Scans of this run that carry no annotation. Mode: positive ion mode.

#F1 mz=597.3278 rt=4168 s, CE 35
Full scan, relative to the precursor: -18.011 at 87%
- 587.750/6
- 579.994/24
- 579.218/100
- 566.933/8
- 563.056/6
- 561.623/11
- 559.816/4
- 554.147/4
- 553.340/13
- 539.328/12
- 537.404/12
- 523.337/6
- 515.597/4
- 501.120/6
- 491.272/4
- 465.020/5
- 433.189/28
- 427.413/4
- 408.155/6
- 396.356/4
- 381.373/17
- 370.960/6
- 353.416/23
- 351.288/13
- 337.322/8
- 335.685/4
- 309.159/14
- 305.223/6
- 301.941/12
- 301.015/4
- 281.326/6
- 274.814/8
- 267.254/4
- 265.246/14
- 253.056/13
- 216.095/4

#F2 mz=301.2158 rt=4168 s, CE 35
- 287.151/4
- 286.044/24
- 283.276/16
- 269.246/2
- 265.115/7
- 255.158/2
- 175.090/100
- 173.128/8
- 151.104/24
- 133.058/6
- 123.033/3
- 119.045/3

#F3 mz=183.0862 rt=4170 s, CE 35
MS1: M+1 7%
- 164.915/100
- 147.056/62
- 141.983/6
- 129.037/10
- 110.999/3
- 99.010/3
- 68.927/4

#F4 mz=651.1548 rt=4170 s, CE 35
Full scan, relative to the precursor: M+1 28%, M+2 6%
- 565.090/5
- 519.238/65
- 518.624/5
- 475.158/2
- 433.067/5
- 403.183/3
- 271.029/100

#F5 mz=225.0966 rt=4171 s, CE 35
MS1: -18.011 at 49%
- 209.045/16
- 208.082/27
- 206.986/100
- 197.110/16
- 195.150/11
- 193.004/2
- 189.133/14
- 183.920/22
- 183.005/14
- 181.098/4
- 179.047/12
- 177.135/2
- 168.927/3
- 166.975/3
- 165.006/11
- 155.007/2
- 150.926/2
- 149.046/3
- 147.027/4
- 109.050/3
- 104.984/7
- 100.056/2

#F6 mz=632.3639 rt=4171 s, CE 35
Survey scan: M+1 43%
- 614.401/3
- 600.520/2
- 597.248/2
- 579.247/100
- 493.536/2
- 435.237/91
- 417.300/24

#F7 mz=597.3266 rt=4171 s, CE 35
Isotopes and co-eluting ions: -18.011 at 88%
- 579.277/100
- 565.553/5
- 561.034/8
- 552.982/30
- 543.334/9
- 539.439/5
- 538.467/3
- 535.246/5
- 525.280/4
- 524.265/10
- 523.230/7
- 513.597/4
- 512.217/7
- 511.412/5
- 481.196/7
- 470.157/3
- 463.397/10
- 459.762/7
- 434.875/4
- 433.815/3
- 433.055/22
- 421.321/3
- 411.238/3
- 397.249/6
- 389.787/3
- 369.194/6
- 367.201/4
- 365.371/4
- 347.013/4
- 340.417/7
- 313.726/5
- 312.274/6
- 249.236/4
- 196.227/4
- 179.178/5
- 175.146/3

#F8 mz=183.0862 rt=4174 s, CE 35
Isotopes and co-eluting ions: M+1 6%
- 164.975/100
- 146.962/65
- 141.815/7
- 128.986/11
- 111.002/3
- 99.028/3

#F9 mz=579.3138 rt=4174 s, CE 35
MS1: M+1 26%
- 561.264/100
- 543.301/68
- 535.133/10
- 533.602/10
- 525.321/24
- 505.339/11
- 501.266/12
- 489.479/9
- 487.360/14
- 459.527/8
- 451.309/26
- 435.377/56
- 423.051/8
- 417.320/13
- 395.261/44
- 367.263/63
- 349.406/10
- 343.126/8
- 339.190/50
- 321.333/15
- 315.092/11
- 311.050/38
- 303.377/14
- 297.163/11
- 293.105/16
- 285.252/16
- 275.108/14
- 269.272/12
- 267.291/26
- 245.062/9
- 241.244/16
- 239.288/12
- 235.220/8
- 211.145/11
- 195.181/9
- 165.061/13

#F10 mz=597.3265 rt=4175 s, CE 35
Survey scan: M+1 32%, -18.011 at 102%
- 580.008/34
- 579.235/100
- 569.603/4
- 567.519/12
- 565.636/14
- 561.273/10
- 553.270/17
- 551.325/18
- 548.939/8
- 539.497/10
- 537.528/20
- 523.101/8
- 494.032/9
- 467.274/6
- 463.168/4
- 451.135/11
- 443.250/4
- 435.078/35
- 425.338/20
- 423.465/10
- 415.068/7
- 413.312/5
- 406.242/5
- 395.302/9
- 389.158/12
- 379.290/12
- 367.244/22
- 351.261/7
- 346.974/10
- 330.287/6
- 312.708/9
- 311.122/12
- 275.284/5
- 269.145/20
- 250.719/5
- 203.763/5

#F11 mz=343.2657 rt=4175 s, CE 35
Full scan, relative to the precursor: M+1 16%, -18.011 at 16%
- 325.194/100
- 307.256/4

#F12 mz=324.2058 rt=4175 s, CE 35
- 268.108/100
- 212.147/3

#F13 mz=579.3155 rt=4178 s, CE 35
- 561.352/100
- 560.591/7
- 543.385/49
- 525.335/31
- 519.386/10
- 505.342/22
- 501.351/14
- 487.530/9
- 459.047/7
- 451.386/22
- 435.380/58
- 417.329/10
- 395.290/61
- 377.346/21
- 367.196/60
- 349.128/16
- 343.059/7
- 339.349/31
- 331.153/12
- 323.318/10
- 321.213/21
- 311.066/31
- 303.169/9
- 294.941/9
- 293.240/8
- 285.216/6
- 275.124/6
- 269.234/23
- 267.035/31
- 257.153/16
- 241.218/12
- 233.148/8
- 211.067/8
- 205.067/6
- 195.179/15
- 167.055/8

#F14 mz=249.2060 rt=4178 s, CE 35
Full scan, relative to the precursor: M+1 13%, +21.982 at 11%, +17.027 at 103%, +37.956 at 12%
- 231.044/38
- 221.059/8
- 205.031/6
- 203.097/6
- 192.997/3
- 191.079/4
- 189.064/2
- 174.952/9
- 172.909/100
- 153.094/4
- 132.840/3
- 116.941/13
- 114.946/31
- 100.943/6

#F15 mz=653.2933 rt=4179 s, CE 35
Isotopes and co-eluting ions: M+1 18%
- 635.271/10
- 629.942/5
- 620.275/3
- 617.330/2
- 607.375/5
- 591.128/3
- 572.805/3
- 572.018/3
- 566.422/5
- 564.916/4
- 533.354/5
- 521.100/70
- 520.108/26
- 519.171/14
- 509.719/2
- 505.380/3
- 477.336/7
- 469.208/16
- 451.134/5
- 441.125/36
- 438.165/3
- 433.895/4
- 431.271/2
- 405.185/6
- 395.206/3
- 341.045/7
- 329.182/3
- 313.079/8
- 309.223/5
- 287.331/3
- 274.161/2
- 273.125/56
- 272.034/23
- 271.052/100
- 240.922/4
- 190.114/2

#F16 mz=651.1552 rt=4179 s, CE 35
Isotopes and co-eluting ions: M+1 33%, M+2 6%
- 634.365/2
- 633.471/4
- 565.764/16
- 520.175/93
- 519.159/23
- 501.324/3
- 476.065/7
- 475.045/3
- 434.089/3
- 272.147/87
- 271.040/100

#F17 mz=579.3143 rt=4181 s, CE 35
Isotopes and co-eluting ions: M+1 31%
- 561.278/100
- 543.369/68
- 525.270/12
- 519.277/6
- 505.322/18
- 501.313/17
- 451.268/18
- 435.289/59
- 433.391/6
- 417.237/15
- 413.212/8
- 411.079/13
- 395.342/66
- 393.206/7
- 391.179/6
- 377.260/19
- 367.218/49
- 343.184/8
- 339.250/38
- 331.003/8
- 325.222/8
- 321.218/9
- 315.208/6
- 313.089/7
- 311.206/34
- 303.217/11
- 293.316/13
- 285.225/8
- 275.288/6
- 269.194/19
- 267.201/29
- 257.285/11
- 251.104/7
- 241.087/16
- 239.109/11
- 195.140/8

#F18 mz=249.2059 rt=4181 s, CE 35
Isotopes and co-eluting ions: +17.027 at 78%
- 231.078/40
- 221.082/5
- 207.003/5
- 205.059/2
- 203.134/8
- 190.870/5
- 189.167/3
- 175.007/11
- 173.096/100
- 153.029/2
- 134.960/3
- 132.885/4
- 116.963/13
- 114.905/29
- 100.957/8

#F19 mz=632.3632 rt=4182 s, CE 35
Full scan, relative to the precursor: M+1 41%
- 616.014/3
- 615.289/8
- 601.276/6
- 598.495/2
- 597.174/3
- 587.190/3
- 580.291/100
- 562.367/2
- 561.322/2
- 502.024/3
- 498.886/2
- 469.153/3
- 436.339/55
- 435.272/17
- 425.418/2
- 421.102/2
- 418.195/17
- 417.277/5
- 399.002/2

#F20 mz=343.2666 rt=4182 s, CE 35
- 325.220/100
- 307.311/5

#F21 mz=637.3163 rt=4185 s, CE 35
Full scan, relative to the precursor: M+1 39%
- 453.332/55
- 426.377/2
- 425.236/100
- 301.254/2

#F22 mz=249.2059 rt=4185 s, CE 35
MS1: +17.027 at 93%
- 231.120/39
- 221.159/4
- 213.046/4
- 207.171/5
- 205.149/2
- 203.145/5
- 193.134/2
- 191.027/2
- 189.232/2
- 177.070/2
- 175.061/9
- 173.019/100
- 153.031/3
- 132.870/3
- 116.959/13
- 100.922/7

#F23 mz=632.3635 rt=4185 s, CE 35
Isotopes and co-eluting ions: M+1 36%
- 616.013/2
- 615.081/4
- 605.531/2
- 601.438/5
- 598.043/9
- 580.413/100
- 579.240/6
- 573.243/3
- 436.383/69
- 435.382/28
- 417.824/2
- 399.307/3
- 255.197/2

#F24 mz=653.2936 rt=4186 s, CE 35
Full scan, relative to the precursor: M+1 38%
- 635.806/11
- 635.044/26
- 621.296/3
- 620.232/4
- 589.525/4
- 582.207/3
- 579.439/8
- 572.028/5
- 567.147/8
- 565.466/4
- 562.703/12
- 547.267/5
- 521.162/100
- 520.302/13
- 519.238/13
- 505.399/12
- 503.060/14
- 489.299/4
- 481.443/6
- 477.361/4
- 469.337/9
- 465.243/6
- 441.289/49
- 435.001/5
- 397.316/4
- 370.695/6
- 366.131/3
- 358.111/4
- 323.371/7
- 309.309/5
- 308.107/3
- 302.848/8
- 273.164/75
- 272.137/65
- 271.058/99
- 263.016/4

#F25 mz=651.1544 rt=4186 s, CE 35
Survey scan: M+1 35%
- 634.284/5
- 585.852/2
- 565.883/11
- 520.111/80
- 518.989/22
- 484.119/3
- 476.093/3
- 434.067/4
- 433.157/3
- 404.226/2
- 403.210/2
- 272.166/100
- 271.076/95

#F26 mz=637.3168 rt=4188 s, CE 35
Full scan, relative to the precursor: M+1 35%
- 507.267/2
- 454.303/3
- 453.347/52
- 425.260/100

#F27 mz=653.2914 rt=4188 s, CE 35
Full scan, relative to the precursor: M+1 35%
- 638.565/4
- 636.922/3
- 636.139/3
- 635.117/28
- 625.121/4
- 620.430/4
- 617.023/4
- 612.555/4
- 611.878/5
- 609.224/3
- 595.432/4
- 593.129/3
- 566.899/6
- 565.216/4
- 523.026/5
- 521.140/55
- 520.256/29
- 519.242/5
- 491.260/3
- 477.443/3
- 475.956/6
- 469.268/18
- 451.146/4
- 441.165/39
- 432.819/5
- 425.365/4
- 409.161/5
- 405.236/3
- 339.005/4
- 309.232/3
- 273.085/33
- 272.059/45
- 271.122/100
- 265.063/6
- 262.790/3
- 251.081/4

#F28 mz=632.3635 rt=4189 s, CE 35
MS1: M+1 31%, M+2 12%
- 615.176/10
- 610.650/4
- 601.073/3
- 598.091/4
- 589.382/5
- 587.297/3
- 580.290/100
- 579.263/7
- 559.427/3
- 503.351/3
- 475.359/2
- 436.349/89
- 435.289/14
- 418.307/16

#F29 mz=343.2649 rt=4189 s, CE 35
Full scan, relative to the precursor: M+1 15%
- 325.210/100
- 315.300/2
- 314.369/7
- 307.295/4

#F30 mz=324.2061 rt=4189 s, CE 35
- 268.114/100
- 212.182/3

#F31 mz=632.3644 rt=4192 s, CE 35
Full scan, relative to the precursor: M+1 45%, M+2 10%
- 614.289/3
- 597.215/4
- 579.363/100
- 561.333/3
- 543.607/2
- 435.229/99
- 417.403/17

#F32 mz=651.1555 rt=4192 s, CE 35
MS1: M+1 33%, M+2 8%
- 633.078/2
- 565.059/6
- 519.151/60
- 475.114/4
- 433.107/5
- 271.069/100

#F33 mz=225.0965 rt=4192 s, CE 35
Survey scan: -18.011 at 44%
- 210.807/3
- 209.098/13
- 208.231/14
- 207.004/100
- 204.951/3
- 197.088/19
- 195.025/2
- 193.076/3
- 189.104/12
- 183.994/26
- 183.093/16
- 181.132/5
- 179.092/15
- 177.186/2
- 169.077/4
- 167.100/4
- 165.026/12
- 161.008/2
- 154.943/4
- 151.088/4
- 148.991/2
- 147.122/8
- 136.950/3
- 127.113/2
- 105.002/7

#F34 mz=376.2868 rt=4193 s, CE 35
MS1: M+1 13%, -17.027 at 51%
- 366.752/15
- 361.426/4
- 359.096/53
- 358.253/100
- 357.262/15
- 341.330/40
- 336.722/12
- 333.404/12
- 330.253/15
- 324.247/7
- 320.206/12
- 318.377/16
- 313.377/41
- 293.844/3
- 284.037/5
- 274.724/6
- 265.061/5
- 262.198/10
- 257.997/6
- 257.195/6
- 254.984/8
- 252.820/5
- 215.034/8
- 208.189/5
- 205.926/4
- 199.156/6
- 187.059/16
- 176.933/18
- 169.162/7
- 161.038/7
- 144.821/5
- 135.104/7
- 121.010/4
- 113.080/6

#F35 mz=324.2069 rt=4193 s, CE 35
- 268.178/100
- 212.155/3

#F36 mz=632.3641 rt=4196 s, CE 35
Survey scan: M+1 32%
- 597.155/5
- 579.358/100
- 561.231/3
- 435.271/96
- 417.369/17

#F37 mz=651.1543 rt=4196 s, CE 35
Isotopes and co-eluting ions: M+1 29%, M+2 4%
- 633.179/3
- 565.030/7
- 519.181/60
- 501.096/2
- 475.004/3
- 433.129/6
- 403.132/2
- 271.057/100

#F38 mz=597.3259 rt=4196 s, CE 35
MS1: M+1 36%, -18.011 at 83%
- 580.389/3
- 579.321/100
- 569.568/3
- 562.587/6
- 561.408/15
- 554.099/3
- 553.144/13
- 537.352/15
- 535.296/4
- 523.011/22
- 519.302/4
- 511.318/6
- 505.388/3
- 465.248/5
- 453.226/4
- 439.129/5
- 435.177/19
- 433.119/17
- 425.437/8
- 405.408/5
- 401.240/9
- 399.332/8
- 395.482/5
- 393.174/4
- 389.038/8
- 367.315/6
- 349.348/5
- 342.927/10
- 339.395/9
- 325.140/5
- 321.046/7
- 307.229/3
- 297.327/5
- 285.212/4
- 236.143/4
- 197.219/3

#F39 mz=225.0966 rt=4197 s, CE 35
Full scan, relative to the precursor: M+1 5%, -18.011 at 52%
- 210.156/2
- 208.911/24
- 208.153/14
- 207.016/100
- 197.102/19
- 193.057/7
- 189.107/17
- 183.834/23
- 182.878/10
- 181.106/4
- 179.066/14
- 169.088/4
- 164.956/15
- 147.147/5
- 126.950/5
- 123.091/2
- 109.042/3
- 105.007/8
- 100.040/3

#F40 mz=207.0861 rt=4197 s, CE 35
- 192.091/3
- 191.043/4
- 189.114/100
- 179.014/13
- 177.121/11
- 176.188/10
- 165.106/5
- 163.091/5
- 161.028/5
- 151.033/69
- 148.998/4
- 146.926/28
- 145.048/25
- 133.051/30
- 128.982/25
- 123.028/3
- 110.982/8
- 108.914/5
- 88.979/15

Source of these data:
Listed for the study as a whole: Petroselinum crispum, blank sample
Acquired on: LTQ-FT (Thermo Fisher Scientific)
Sample: cultivar: Paramount; treatment: greenhouse grown, 15N labeled; tissue: shoot; organism: Petroselinum crispum
Title: LC-MS analysis of parsley
Repository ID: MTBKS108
